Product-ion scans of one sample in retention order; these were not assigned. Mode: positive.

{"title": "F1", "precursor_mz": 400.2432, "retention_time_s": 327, "peaks": [[70.0678,38],[84.0474,33],[84.0824,91],[91.0518,26],[98.0604,27],[116.0668,92],[124.0434,30],[124.1127,60],[126.0906,378],[144.1026,254],[154.0892,34],[154.1229,45],[158.1009,142],[162.0976,46],[168.0721,47],[170.1207,47],[182.1504,24],[183.1393,37],[193.0856,38],[196.0048,38],[211.1752,39],[235.1206,55],[239.1160,84],[239.1747,999],[257.1589,29],[267.1658,199],[268.1921,30],[282.0974,46],[283.1294,46],[284.1122,30],[285.1877,61],[314.1871,32],[356.2102,68],[382.1400,132],[382.2217,124],[382.2448,71]]}

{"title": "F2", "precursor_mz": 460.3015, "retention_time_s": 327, "peaks": [[84.0441,21],[86.0963,388],[99.0404,30],[130.0452,87],[130.0556,26],[138.0875,36],[147.0752,245],[154.0156,28],[158.0853,38],[163.0459,39],[173.1274,260],[185.1281,21],[187.1374,63],[199.1781,102],[201.1207,157],[214.0889,67],[216.0750,101],[231.1115,46],[236.0527,47],[238.1050,35],[242.1491,24],[245.1838,999],[254.0557,24],[254.0721,175],[260.1389,25],[260.1463,99],[260.1605,209],[267.1162,62],[267.1444,37],[276.1358,25],[306.1122,54],[339.2530,99],[414.1068,47],[414.1571,62]]}

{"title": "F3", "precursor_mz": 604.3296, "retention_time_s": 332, "peaks": [[72.0829,31],[84.0819,28],[86.0964,34],[128.1082,29],[130.0499,26],[130.0857,582],[143.0716,36],[144.0820,25],[148.0613,64],[156.1027,40],[158.0970,293],[167.0742,26],[168.0813,67],[183.0878,26],[188.0712,112],[201.1581,27],[214.0858,225],[217.1527,130],[219.0973,275],[227.1383,42],[229.1541,772],[231.1124,641],[232.1180,66],[233.1243,28],[257.1131,30],[257.1493,753],[263.1396,39],[302.1557,40],[356.1821,27],[356.1956,29],[373.0465,25],[374.1854,116],[374.2276,999],[560.2394,52],[586.2327,28],[587.2607,60]]}

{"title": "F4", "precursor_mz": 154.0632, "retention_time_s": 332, "peaks": [[51.0283,231],[65.0435,112],[67.0541,38],[77.0424,243],[101.0417,46],[126.0457,207],[127.0534,833],[128.0436,209],[128.0517,705],[154.0656,999]]}

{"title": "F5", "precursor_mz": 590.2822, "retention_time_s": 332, "peaks": [[116.0687,38],[120.0790,62],[130.0632,125],[143.0715,42],[146.0572,21],[148.0558,112],[158.0957,406],[168.0794,125],[170.0404,97],[188.0754,132],[205.0781,232],[213.1226,237],[213.1541,64],[214.0844,307],[226.1180,53],[229.0757,106],[231.1108,999],[263.1381,114],[279.1367,59],[360.0430,66],[360.1528,50],[360.1731,66],[360.1805,33],[360.2251,33],[590.2745,202]]}

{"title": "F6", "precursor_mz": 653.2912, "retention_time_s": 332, "peaks": [[60.0455,50],[120.0780,128],[130.0490,214],[147.0748,338],[154.0608,32],[158.0947,204],[162.0841,49],[168.0744,67],[183.1100,158],[188.0651,71],[190.0885,36],[200.0595,37],[213.1170,189],[214.0870,76],[216.0949,76],[217.0598,38],[217.0744,162],[231.1138,844],[234.1075,760],[276.1444,65],[277.1197,108],[280.1350,43],[387.1678,153],[388.1670,102],[405.1706,934],[423.1172,53],[423.1317,27],[423.1885,999],[591.2415,63],[615.2824,129],[635.2377,65],[635.3276,131],[653.2930,248]]}

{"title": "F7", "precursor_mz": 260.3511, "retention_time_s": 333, "peaks": [[69.0715,321],[84.0806,118],[86.0953,359],[111.0431,407],[118.0680,420],[142.0646,614],[143.0779,693],[151.0355,475],[154.0676,640],[155.0686,481],[156.0798,322],[156.0975,644],[158.1007,486],[167.0740,999],[200.1193,911],[214.1348,189]]}

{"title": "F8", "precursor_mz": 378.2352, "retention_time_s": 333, "peaks": [[126.0899,306],[130.0739,156],[147.0993,331],[150.0468,167],[158.0869,686],[159.0995,172],[166.0831,176],[169.1358,709],[178.0871,546],[184.0757,370],[184.0977,185],[185.1039,557],[190.0913,188],[265.1167,999],[275.1802,452]]}

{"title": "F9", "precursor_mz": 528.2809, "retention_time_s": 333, "peaks": [[70.0745,20],[72.0846,28],[130.0671,56],[143.0723,117],[146.0579,29],[154.0614,30],[158.0955,695],[164.0316,42],[168.0831,116],[188.0656,189],[188.0754,50],[196.0811,45],[214.0881,390],[216.1095,36],[226.1221,49],[229.1553,37],[231.1122,999],[232.1162,49],[314.1399,29],[510.1287,73],[528.2734,168]]}

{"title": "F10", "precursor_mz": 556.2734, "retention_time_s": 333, "peaks": [[116.0711,50],[130.0653,77],[143.0735,51],[144.0783,51],[146.0654,47],[154.0668,70],[156.0886,44],[158.0959,520],[168.0797,87],[170.0887,37],[187.1237,22],[188.0717,170],[196.0805,22],[214.0879,332],[217.1210,32],[218.0905,24],[229.1546,59],[231.1131,999],[241.0800,34],[326.1609,77]]}

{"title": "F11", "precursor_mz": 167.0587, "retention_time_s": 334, "peaks": [[65.0429,232],[71.9517,244],[77.0382,303],[84.9605,354],[90.0450,109],[103.0389,39],[139.0528,769],[140.0504,999],[140.0659,136],[149.1114,141]]}

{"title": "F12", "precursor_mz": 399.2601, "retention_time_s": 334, "peaks": [[55.0544,47],[69.0734,66],[70.0669,194],[70.0755,93],[72.0829,170],[86.0980,488],[116.0700,651],[144.0828,38],[171.1159,28],[173.0889,63],[185.1676,943],[187.1073,999],[213.1602,815],[231.1109,32],[284.2025,570],[286.1821,54]]}

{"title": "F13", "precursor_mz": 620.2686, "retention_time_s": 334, "peaks": [[116.0709,57],[120.0843,40],[130.0663,44],[154.0669,36],[157.0829,24],[158.0961,349],[159.0951,30],[168.0829,25],[181.0995,84],[182.0862,52],[185.0977,46],[188.0714,112],[209.0897,35],[214.0875,329],[231.1135,999],[263.1390,66],[339.1283,35],[390.1364,105],[390.1623,57],[390.1824,48],[602.1243,24]]}

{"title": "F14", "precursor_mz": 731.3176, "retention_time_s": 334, "peaks": [[148.0611,102],[154.0606,41],[156.0675,83],[158.0991,252],[168.0753,130],[188.0735,206],[197.1289,70],[214.0904,49],[225.1162,150],[231.1121,999],[231.1474,102],[241.0783,78],[259.0967,188],[277.0972,28],[289.1729,114],[476.2146,36],[483.2560,37],[501.1359,150],[501.1779,75],[501.1956,449],[501.2286,612],[541.1277,155],[731.3107,497]]}

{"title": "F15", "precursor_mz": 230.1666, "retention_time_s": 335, "peaks": [[70.0669,999],[71.0707,723],[94.0682,64],[100.0587,83],[112.0769,35],[115.0522,107],[116.0574,36],[117.0676,72],[128.0482,37],[128.0602,56],[129.0691,38],[130.0692,132],[142.0629,99],[143.0731,287],[145.1038,60],[154.0605,123],[156.0741,103],[156.0837,31],[157.0931,93],[158.0942,239],[166.0831,21],[167.0730,43],[168.0623,21],[168.0682,129],[168.0851,86],[169.0838,86],[182.0716,67],[183.0937,22],[184.0747,67],[184.0955,326],[184.1503,45],[185.1129,90],[186.0858,90],[189.0730,23]]}

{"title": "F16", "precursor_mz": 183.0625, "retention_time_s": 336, "peaks": [[51.0260,26],[55.9376,84],[56.9445,229],[56.9588,30],[63.0271,108],[65.0383,23],[74.0138,41],[75.0219,28],[77.0381,49],[89.0406,170],[90.0514,23],[97.9669,150],[113.0365,34],[114.0410,34],[115.0530,999],[116.0478,31],[117.0613,35],[126.0406,45],[128.0469,114],[128.0580,27],[129.0664,87],[130.0641,28],[137.0570,104],[140.0474,176],[141.0579,129],[142.0622,144],[154.0680,60],[166.0635,62],[167.0589,88],[168.0661,390],[179.0553,22],[181.0746,206]]}

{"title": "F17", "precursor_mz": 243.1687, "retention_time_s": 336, "peaks": [[55.9383,32],[70.0695,397],[80.0516,154],[84.0442,39],[84.0817,39],[86.0969,999],[91.0573,41],[128.0305,195],[140.0523,51],[142.0603,51],[169.0772,56],[200.1411,244]]}

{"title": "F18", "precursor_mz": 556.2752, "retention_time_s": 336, "peaks": [[116.0686,33],[130.0644,53],[143.0725,44],[144.0765,21],[146.0616,52],[154.0639,46],[158.0962,457],[167.0772,42],[168.0810,69],[188.0700,194],[214.0851,299],[229.1520,60],[231.1130,999],[244.1268,44],[245.1299,55],[326.1613,32]]}

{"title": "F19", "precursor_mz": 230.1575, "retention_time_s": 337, "peaks": [[56.9701,25],[68.0487,92],[70.0671,999],[71.0707,636],[71.9534,28],[86.0976,21],[98.0613,22],[99.0514,22],[99.0572,111],[100.0558,45],[105.0721,46],[127.0474,100],[128.0540,50],[130.0674,63],[142.0848,53],[143.0090,40],[143.0745,120],[144.1004,53],[154.0631,41],[158.0936,98],[161.0663,106],[166.0858,115],[168.0879,43],[169.0838,29],[183.0947,30],[184.0963,151],[230.1567,101]]}

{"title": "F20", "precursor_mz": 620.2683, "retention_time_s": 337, "peaks": [[116.0730,48],[130.0608,22],[130.0698,32],[136.0801,26],[146.0628,54],[154.0660,31],[158.0968,319],[168.0822,86],[170.0983,29],[182.0892,37],[185.1036,53],[188.0739,144],[202.0956,24],[214.0859,210],[231.1117,999],[247.0958,44],[247.1169,26],[390.1631,268],[455.1088,35],[487.1813,24],[574.1647,53],[602.3156,27]]}

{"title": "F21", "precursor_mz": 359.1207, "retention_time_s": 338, "peaks": [[70.0321,128],[70.0643,96],[70.0737,160],[71.0107,193],[72.0869,65],[77.0424,134],[82.9847,70],[84.9623,106],[86.0949,425],[96.0477,150],[97.0020,75],[102.0532,193],[103.0575,388],[117.0771,62],[130.9993,44],[133.0897,132],[135.0293,44],[137.0498,224],[158.0902,72],[165.0524,245],[178.0572,76],[180.0728,205],[195.0784,213],[222.0777,256],[223.0574,114],[223.0750,571],[228.0711,58],[239.0517,236],[241.0853,119],[244.0857,298],[267.0662,999],[269.0643,125],[277.0282,445],[285.0844,161],[297.1432,198],[313.0714,203]]}

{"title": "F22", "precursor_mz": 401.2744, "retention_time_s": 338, "peaks": [[55.0578,45],[69.0728,43],[70.0666,37],[72.0828,477],[84.0796,26],[86.0980,480],[116.0744,32],[129.1029,67],[147.1115,30],[185.1244,36],[185.1640,999],[189.1225,504],[213.1569,522],[223.1396,20],[239.1565,47],[240.1698,73],[268.1723,52],[312.2289,118],[337.1898,25],[355.1591,57],[383.1368,46],[401.2749,121]]}

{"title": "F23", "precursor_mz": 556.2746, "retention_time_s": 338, "peaks": [[116.0725,56],[130.0505,34],[130.0639,46],[143.0745,22],[146.0665,44],[154.0639,40],[158.0952,541],[168.0827,86],[188.0707,194],[196.0750,22],[214.0851,253],[227.1077,24],[229.1628,45],[231.1119,999],[244.1292,144],[245.1302,100],[296.0628,62],[296.1332,28],[326.1731,40],[328.0630,29],[328.2369,29],[384.1015,31],[538.2383,28]]}

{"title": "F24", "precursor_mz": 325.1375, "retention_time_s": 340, "peaks": [[77.0420,150],[81.0715,103],[82.0651,155],[106.0630,235],[110.0729,239],[110.9845,240],[120.0796,125],[122.0630,252],[124.0382,254],[133.0516,329],[138.0621,201],[152.0325,844],[164.0641,292],[170.0339,149],[170.0464,223],[173.0329,75],[176.0702,227],[179.1131,76],[191.0928,79],[196.0917,798],[208.0676,247],[215.1138,167],[222.1332,765],[223.0744,170],[251.0922,271],[251.1111,135],[279.1295,190],[279.1637,762],[307.1224,150],[307.1491,999],[307.1705,300]]}

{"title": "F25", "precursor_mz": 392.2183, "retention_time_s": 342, "peaks": [[70.0668,680],[86.0957,212],[91.0558,30],[116.0692,99],[119.0467,45],[136.0737,280],[149.0201,121],[150.0267,116],[177.0609,21],[182.0764,117],[183.1480,999],[211.1422,369],[239.0515,24],[245.0963,92],[249.1553,68],[295.1627,127],[392.2157,358]]}

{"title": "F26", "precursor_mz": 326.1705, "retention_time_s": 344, "peaks": [[55.0588,51],[70.0677,669],[72.0825,338],[84.0459,260],[116.0700,999],[138.0912,160],[155.1186,98],[183.1134,848],[211.1101,22],[239.0487,55],[241.0654,148],[285.0497,127]]}

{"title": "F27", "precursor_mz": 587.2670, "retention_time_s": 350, "peaks": [[72.0846,52],[86.0940,49],[116.0689,80],[127.0857,42],[132.1059,61],[141.1027,107],[169.0902,37],[169.0981,69],[171.1170,57],[183.1134,56],[186.1233,470],[200.1344,50],[202.1179,50],[211.1082,41],[214.1178,580],[232.1292,77],[241.1437,41],[243.1353,103],[282.1851,66],[288.1925,67],[311.1614,105],[326.1209,59],[327.1329,87],[327.2024,48],[328.1827,80],[344.1165,98],[345.1205,208],[345.1499,37],[345.2127,999],[455.1359,56],[466.1505,38],[472.1939,38],[551.2422,82],[569.1880,120],[569.2708,84],[569.3270,63]]}

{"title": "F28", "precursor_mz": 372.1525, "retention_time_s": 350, "peaks": [[68.0516,33],[70.0652,33],[73.0489,340],[74.0435,129],[84.0837,37],[86.0993,79],[111.0427,42],[116.0679,43],[124.0816,44],[129.0583,51],[149.0448,49],[178.9959,40],[191.0022,48],[197.1258,70],[222.9352,89],[223.9351,75],[237.1496,46],[243.1316,124],[249.9933,213],[250.9577,103],[250.9759,79],[251.9675,465],[265.0055,32],[266.0108,98],[266.0334,81],[266.9962,469],[267.9999,999],[269.9702,33],[271.0577,49],[281.0425,84],[282.0540,283],[326.1296,144],[340.1050,55],[354.1745,197],[355.1032,94],[356.0659,488]]}

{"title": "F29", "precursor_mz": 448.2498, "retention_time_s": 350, "peaks": [[70.0667,56],[120.0784,55],[156.0647,210],[156.0788,42],[206.0925,194],[252.0575,160],[260.0948,163],[289.1406,57],[338.1065,186],[412.1034,479],[430.1949,524],[448.2507,999]]}

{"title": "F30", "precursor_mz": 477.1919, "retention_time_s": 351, "peaks": [[70.0702,263],[110.0770,82],[148.0713,191],[156.0779,931],[170.0504,205],[235.1262,361],[243.1396,122],[253.1190,999],[279.0505,393],[315.1010,279],[327.1052,284],[441.2135,494],[459.1353,673],[459.2365,505],[477.1920,686]]}

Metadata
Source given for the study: vinegar
MS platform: Agilent 5977B,  TripleTOF5600
Material: commercial vinegar
Dataset: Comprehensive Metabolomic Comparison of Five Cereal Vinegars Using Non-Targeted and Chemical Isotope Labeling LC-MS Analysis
